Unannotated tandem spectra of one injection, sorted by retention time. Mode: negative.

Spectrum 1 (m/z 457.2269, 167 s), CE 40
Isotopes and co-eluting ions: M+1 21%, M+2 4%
strong (>30%): 115.9194
medium (5-30%): 99.9244 116.9272
weak (<5%): 172.9538 457.2259

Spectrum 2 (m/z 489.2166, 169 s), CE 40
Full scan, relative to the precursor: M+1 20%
strong (>30%): 115.9194
medium (5-30%): 68.9339 99.9243 116.9272
weak (<5%): 91.1272 227.8198 459.9418

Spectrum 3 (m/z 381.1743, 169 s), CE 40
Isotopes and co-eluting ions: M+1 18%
strong (>30%): 99.9244 115.9194 116.9272 381.1756
medium (5-30%): 96.9586
weak (<5%): 107.1341 116.0173 144.0640 300.9926

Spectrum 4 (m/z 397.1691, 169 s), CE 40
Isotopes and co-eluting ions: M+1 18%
strong (>30%): 99.9244 115.9194 397.1710
medium (5-30%): 96.9588 116.9274
weak (<5%): 244.0023 268.8141 377.0037

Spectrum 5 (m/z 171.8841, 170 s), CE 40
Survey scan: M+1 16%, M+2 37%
strong (>30%): 61.9868 125.8912 130.0861
medium (5-30%): 58.0283 112.0755 128.1068 154.0862 171.8837

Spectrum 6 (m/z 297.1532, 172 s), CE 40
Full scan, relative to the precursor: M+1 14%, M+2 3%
strong (>30%): 183.0113 297.1529
medium (5-30%): 197.0269
weak (<5%): 68.9940 99.9244 112.9841 115.9189 119.0489 140.9947 184.0191 197.9184 216.0095 228.9899 256.9841 276.9900

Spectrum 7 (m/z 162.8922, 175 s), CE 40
strong (>30%): 162.8925
medium (5-30%): 92.9944 145.8896
weak (<5%): 91.0180 116.9195 118.9227 118.9916 119.0124 135.0450 142.9238 142.9916 143.0102

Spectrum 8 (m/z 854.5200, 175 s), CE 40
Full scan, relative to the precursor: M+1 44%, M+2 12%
strong (>30%): 78.9574 283.2648
medium (5-30%): 71.0484 122.0007 140.0105 162.8264 196.0380 242.0658 301.2480 480.3102 652.0278 702.0557

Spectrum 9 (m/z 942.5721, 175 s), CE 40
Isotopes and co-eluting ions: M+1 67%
strong (>30%): 78.9576 283.2643
medium (5-30%): 120.0565 137.9841 152.9949 508.3322 618.3994 729.5716 829.9318 910.3694

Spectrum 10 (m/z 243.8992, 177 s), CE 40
strong (>30%): 61.9868 159.8929
medium (5-30%): 99.9244 197.9059 200.8506 243.8997
weak (<5%): 100.9244 115.9193 151.9124 158.8920 199.8507

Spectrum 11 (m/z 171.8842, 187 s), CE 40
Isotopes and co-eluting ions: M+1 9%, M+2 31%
strong (>30%): 61.9868 125.8912 130.0862
medium (5-30%): 58.0283 112.0754 128.1066 154.0865 171.8839

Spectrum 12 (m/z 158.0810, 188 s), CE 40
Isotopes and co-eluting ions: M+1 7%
strong (>30%): 115.9194
medium (5-30%): 58.0283 114.0911 116.0704 140.0706 158.0812
weak (<5%): 98.0596 99.9245 116.9271 141.8889 142.8897

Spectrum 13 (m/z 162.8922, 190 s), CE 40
strong (>30%): 162.8926
medium (5-30%): 92.9943 145.8896
weak (<5%): 68.9943 91.0179 114.9990 116.9195 118.9227 118.9915 119.0494 121.0398 142.9246 142.9916

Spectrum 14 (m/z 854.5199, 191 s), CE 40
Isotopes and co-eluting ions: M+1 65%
strong (>30%): 78.9577 283.2628 480.3084
medium (5-30%): 140.0106 566.9348 620.9047 800.3065

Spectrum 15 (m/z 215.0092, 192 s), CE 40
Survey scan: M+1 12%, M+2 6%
strong (>30%): 182.8591 215.0097
medium (5-30%): 144.0079
weak (<5%): 59.0878 74.9646 116.9940 128.9946 137.9728 166.9919 171.0198 172.0032 179.8818 194.9874 197.8561

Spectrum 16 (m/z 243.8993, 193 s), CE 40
strong (>30%): 61.9868
medium (5-30%): 159.8929 197.9059 200.8506 243.8997
weak (<5%): 99.9244 100.9245 151.9126

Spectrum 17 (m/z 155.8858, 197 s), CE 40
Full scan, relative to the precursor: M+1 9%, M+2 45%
strong (>30%): 155.8860
medium (5-30%): 139.8908
weak (<5%): 58.0283 78.9481 84.0440 85.0280

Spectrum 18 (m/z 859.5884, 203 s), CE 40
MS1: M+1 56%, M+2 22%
strong (>30%): 115.9194
medium (5-30%): 158.9745
weak (<5%): 357.0950 461.1273

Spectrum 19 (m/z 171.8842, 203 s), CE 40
strong (>30%): 61.9868 125.8912 130.0861
medium (5-30%): 58.0283 112.0754 128.1066 154.0863 171.8836

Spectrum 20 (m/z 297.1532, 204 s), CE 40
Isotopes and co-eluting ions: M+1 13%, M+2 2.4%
strong (>30%): 183.0113 297.1528
weak (<5%): 68.9941 79.9557 99.9242 119.0488 170.0039 197.0268 216.0092 216.9913 228.9886 256.9845 257.0266 267.8768 276.9884

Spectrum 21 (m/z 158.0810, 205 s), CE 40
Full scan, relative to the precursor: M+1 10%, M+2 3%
strong (>30%): 115.9194
medium (5-30%): 58.0283 114.0912 116.0704 116.9270 140.0705 141.8893 158.0811
weak (<5%): 98.0596 99.9243

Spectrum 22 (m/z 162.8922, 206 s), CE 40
strong (>30%): 162.8925
medium (5-30%): 92.9942 145.8895
weak (<5%): 56.9480 89.9826 116.9196 118.9913 119.0489 142.9920 147.0435

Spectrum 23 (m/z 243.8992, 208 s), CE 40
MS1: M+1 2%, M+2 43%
strong (>30%): 61.9868
medium (5-30%): 99.9243 159.8929 197.9059 200.8508 243.8998
weak (<5%): 100.9244 115.9196 119.9223 151.9126

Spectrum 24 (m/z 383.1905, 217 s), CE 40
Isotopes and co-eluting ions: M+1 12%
strong (>30%): 99.9244 115.9194 116.9272 383.1906
weak (<5%): 58.9434 107.9464 225.8490 257.0221 339.1983 353.1811

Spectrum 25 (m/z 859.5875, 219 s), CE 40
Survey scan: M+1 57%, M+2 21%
strong (>30%): 115.9194
medium (5-30%): 158.9746 255.2333
weak (<5%): 78.9576 84.9221 106.0169 116.9276 537.6472 783.2183 799.7020

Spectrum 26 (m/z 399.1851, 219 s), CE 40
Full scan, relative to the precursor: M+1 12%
strong (>30%): 115.9194 399.1859
medium (5-30%): 99.9241 116.9274
weak (<5%): 109.1311 212.0128 339.0713 379.0320

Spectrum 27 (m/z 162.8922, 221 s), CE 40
strong (>30%): 162.8926
medium (5-30%): 92.9942 145.8896
weak (<5%): 68.9943 91.0175 116.9193 118.9914 119.0490 121.0394 142.9920

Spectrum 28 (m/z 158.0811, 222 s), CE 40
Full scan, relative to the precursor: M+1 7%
strong (>30%): 115.9194
medium (5-30%): 58.0283 98.0598 114.0911 116.0704 140.0704 141.8891 158.0812
weak (<5%): 99.9242 100.9322 112.0756 116.9270 142.8897

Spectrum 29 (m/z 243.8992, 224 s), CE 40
strong (>30%): 61.9868
medium (5-30%): 159.8929 197.9058 200.8505 243.8997
weak (<5%): 99.9243 100.9245 115.9193 119.9222 151.9122

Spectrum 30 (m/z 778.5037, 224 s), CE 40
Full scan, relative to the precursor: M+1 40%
strong (>30%): 71.0487 78.9576 297.2232 341.2132 436.2823
medium (5-30%): 97.0643 140.0107 184.9053 199.9624 418.2787 563.8633 590.7062 658.5603 674.3163

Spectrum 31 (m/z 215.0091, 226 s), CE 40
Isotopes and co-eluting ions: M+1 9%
strong (>30%): 182.8592 215.0098
medium (5-30%): 144.0080 166.9914 194.9863
weak (<5%): 70.8813 99.9235 114.9328 116.9945 128.9948 171.0193 173.0711 195.0056 197.8562

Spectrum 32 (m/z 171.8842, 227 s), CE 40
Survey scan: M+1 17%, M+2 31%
strong (>30%): 61.9868 125.8911 130.0862
medium (5-30%): 58.0283 112.0755 128.1070 154.0858 171.8836

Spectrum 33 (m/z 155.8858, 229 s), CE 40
strong (>30%): 155.8860
medium (5-30%): 139.8911
weak (<5%): 58.0282 84.0441 108.0539

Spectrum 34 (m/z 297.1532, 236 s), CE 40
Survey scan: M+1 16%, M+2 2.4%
strong (>30%): 183.0113 297.1529
weak (<5%): 66.9626 123.0611 184.0192 197.0269 199.8506 216.0098 216.9924 228.9899 256.9839 276.9890 287.1982

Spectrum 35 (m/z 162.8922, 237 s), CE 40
strong (>30%): 162.8926
medium (5-30%): 92.9943 145.8895
weak (<5%): 68.9940 69.1001 94.9926 116.9194 118.9916 142.9919

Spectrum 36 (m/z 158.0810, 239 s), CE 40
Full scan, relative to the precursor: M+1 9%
strong (>30%): 115.9194 116.0703
medium (5-30%): 58.0283 98.0595 114.0908 140.0706 141.8890 158.0813
weak (<5%): 69.9890 99.9244 100.9320 116.9271 142.8896

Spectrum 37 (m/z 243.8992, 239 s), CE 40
strong (>30%): 61.9868
medium (5-30%): 99.9243 159.8929 197.9059 200.8507 243.8997
weak (<5%): 100.9244 115.9195 119.9225 151.9124

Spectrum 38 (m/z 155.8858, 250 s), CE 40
strong (>30%): 155.8860
medium (5-30%): 139.8909
weak (<5%): 58.0282 84.0440 123.0314

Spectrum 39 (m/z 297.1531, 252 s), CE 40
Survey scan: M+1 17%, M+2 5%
strong (>30%): 183.0114 297.1528
weak (<5%): 68.9942 79.9558 87.9591 156.8931 184.0186 197.0265 216.0098 222.8192 228.9902 242.2209 256.9851 276.9903 293.9593

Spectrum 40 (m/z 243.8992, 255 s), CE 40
strong (>30%): 61.9868
medium (5-30%): 159.8929 197.9059 200.8507 243.8998
weak (<5%): 99.9244 100.9245 115.9193 151.9124

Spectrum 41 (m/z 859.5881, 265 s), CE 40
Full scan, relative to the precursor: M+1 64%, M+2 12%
strong (>30%): 115.9194
medium (5-30%): 158.9747
weak (<5%): 99.9244 116.9268 132.9227 327.1517

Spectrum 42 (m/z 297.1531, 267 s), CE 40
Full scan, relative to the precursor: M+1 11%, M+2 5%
strong (>30%): 183.0112 297.1529
weak (<5%): 58.0478 62.9624 68.9941 79.9559 112.9841 136.1743 184.0191 197.0270 209.0023 216.0092 228.9898 236.9993 256.9831 276.9898

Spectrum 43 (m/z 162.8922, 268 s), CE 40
strong (>30%): 162.8926
medium (5-30%): 92.9943 145.8895
weak (<5%): 68.9942 116.9197 118.9914 135.0439 142.9917

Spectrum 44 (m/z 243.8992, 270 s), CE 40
strong (>30%): 61.9868
medium (5-30%): 99.9243 159.8929 197.9059 200.8505 243.8997
weak (<5%): 100.9245 115.9194 119.9224 151.9126

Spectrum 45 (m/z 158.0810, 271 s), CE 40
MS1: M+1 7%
strong (>30%): 115.9194
medium (5-30%): 58.0283 114.0911 116.0704 140.0705 158.0813
weak (<5%): 98.0597 99.9243 116.9272 141.8892 142.8901

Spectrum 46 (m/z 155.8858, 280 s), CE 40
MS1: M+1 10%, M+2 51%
strong (>30%): 155.8860
medium (5-30%): 139.8908
weak (<5%): 58.0282 60.9797 84.0440 89.0017 96.0436 113.0527

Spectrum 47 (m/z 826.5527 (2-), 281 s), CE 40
strong (>30%): 279.2324 280.2361 766.5320
medium (5-30%): 277.2165 278.2205 281.2389 765.5333
weak (<5%): 168.0418 271.5978 324.9879 341.5279 404.1664 942.2667 962.9006

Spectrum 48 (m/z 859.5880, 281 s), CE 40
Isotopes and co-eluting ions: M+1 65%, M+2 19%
strong (>30%): 115.9194
medium (5-30%): 158.9747
weak (<5%): 99.9244 116.9271 327.2345

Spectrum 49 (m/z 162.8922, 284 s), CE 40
strong (>30%): 162.8926
medium (5-30%): 92.9943 145.8895
weak (<5%): 79.9558 116.9196 118.9235 118.9911 119.0489 142.9915

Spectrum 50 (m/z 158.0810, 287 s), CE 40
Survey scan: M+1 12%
strong (>30%): 115.9194
medium (5-30%): 58.0283 114.0909 116.0704 140.0703 158.0813
weak (<5%): 98.0598 99.9243 116.9271 141.8893

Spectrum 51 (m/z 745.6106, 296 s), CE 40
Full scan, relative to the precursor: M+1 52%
strong (>30%): 78.9576 685.5313
medium (5-30%): 517.7231 699.6041

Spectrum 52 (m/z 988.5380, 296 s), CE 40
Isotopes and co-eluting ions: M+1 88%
strong (>30%): 115.9194
medium (5-30%): 158.9746
weak (<5%): 99.9244 116.9271

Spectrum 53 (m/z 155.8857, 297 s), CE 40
strong (>30%): 155.8860
medium (5-30%): 139.8910
weak (<5%): 54.0301 58.0282 84.0441

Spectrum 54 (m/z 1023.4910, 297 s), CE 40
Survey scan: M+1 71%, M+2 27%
strong (>30%): 90.9320 91.9298 149.9357 193.9268
medium (5-30%): 89.9241 90.9220 93.9455 107.9247 109.9407 146.9226 147.9201 192.9280 211.9073 226.8455 252.1078 420.8223 743.6631 801.6187 803.9969

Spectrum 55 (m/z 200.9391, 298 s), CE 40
strong (>30%): 158.8921
medium (5-30%): 180.9906 200.9395
weak (<5%): 99.9244 130.0495 132.9892 142.8969 159.8931 161.0013 181.0070

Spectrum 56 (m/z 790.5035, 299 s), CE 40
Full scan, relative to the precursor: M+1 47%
strong (>30%): 69.9351 78.9579 255.2339 283.2440 327.2340 790.5078
medium (5-30%): 97.1016 144.0964 188.8589 301.3013 323.7800 335.0904 381.8096 644.9082

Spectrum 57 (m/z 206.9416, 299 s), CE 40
strong (>30%): 164.8946
medium (5-30%): 92.9943 116.9944 118.9919 162.9818 166.9917 174.8605 186.9988 206.9417
weak (<5%): 143.0493 148.8997

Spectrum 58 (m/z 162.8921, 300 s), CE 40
strong (>30%): 162.8926
medium (5-30%): 92.9943 145.8895
weak (<5%): 68.9942 91.0171 94.9925 118.9916 135.0436 142.9916

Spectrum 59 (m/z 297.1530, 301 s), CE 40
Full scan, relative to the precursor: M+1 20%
strong (>30%): 183.0114 297.1526
weak (<5%): 62.9014 62.9623 68.9941 112.9844 140.9950 157.1810 184.0188 185.0027 188.9960 190.9923 197.0267 216.0089 216.9916 228.9899 230.0248 256.9847

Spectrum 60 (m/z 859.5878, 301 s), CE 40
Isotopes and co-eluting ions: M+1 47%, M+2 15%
strong (>30%): 115.9194
medium (5-30%): 158.9744
weak (<5%): 99.9247 116.9269 168.0209 286.2401 421.0993 434.6992 551.9933 595.2637

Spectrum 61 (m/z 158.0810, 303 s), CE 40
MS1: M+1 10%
strong (>30%): 115.9194 116.0704
medium (5-30%): 58.0283 98.0596 114.0911 116.9276 140.0706 141.8890 158.0812
weak (<5%): 99.9243 142.8899

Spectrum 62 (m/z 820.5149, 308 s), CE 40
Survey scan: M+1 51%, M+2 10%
strong (>30%): 255.2334 283.2418 327.2334 820.5206
medium (5-30%): 69.0887 78.9575 122.9843 449.0833 510.2833 542.5468 637.5602 653.5469

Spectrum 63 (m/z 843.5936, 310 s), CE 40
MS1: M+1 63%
strong (>30%): 115.9194
medium (5-30%): 158.9745
weak (<5%): 67.0166 76.0702 99.9244 114.0123 233.8063 239.9569 422.1250 556.5419 585.3053

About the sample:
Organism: Mus musculus
MS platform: Thermo Q Exactive Plus Orbitrap
Preparation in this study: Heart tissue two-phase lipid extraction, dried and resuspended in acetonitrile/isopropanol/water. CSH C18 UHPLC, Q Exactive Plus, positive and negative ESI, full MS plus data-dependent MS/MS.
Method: negative ion mode, reversed phase C18
Treatment: transverse aortic constriction
Genotype: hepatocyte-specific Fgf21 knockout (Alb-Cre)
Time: 8 weeks post-surgery
Material: heart
Data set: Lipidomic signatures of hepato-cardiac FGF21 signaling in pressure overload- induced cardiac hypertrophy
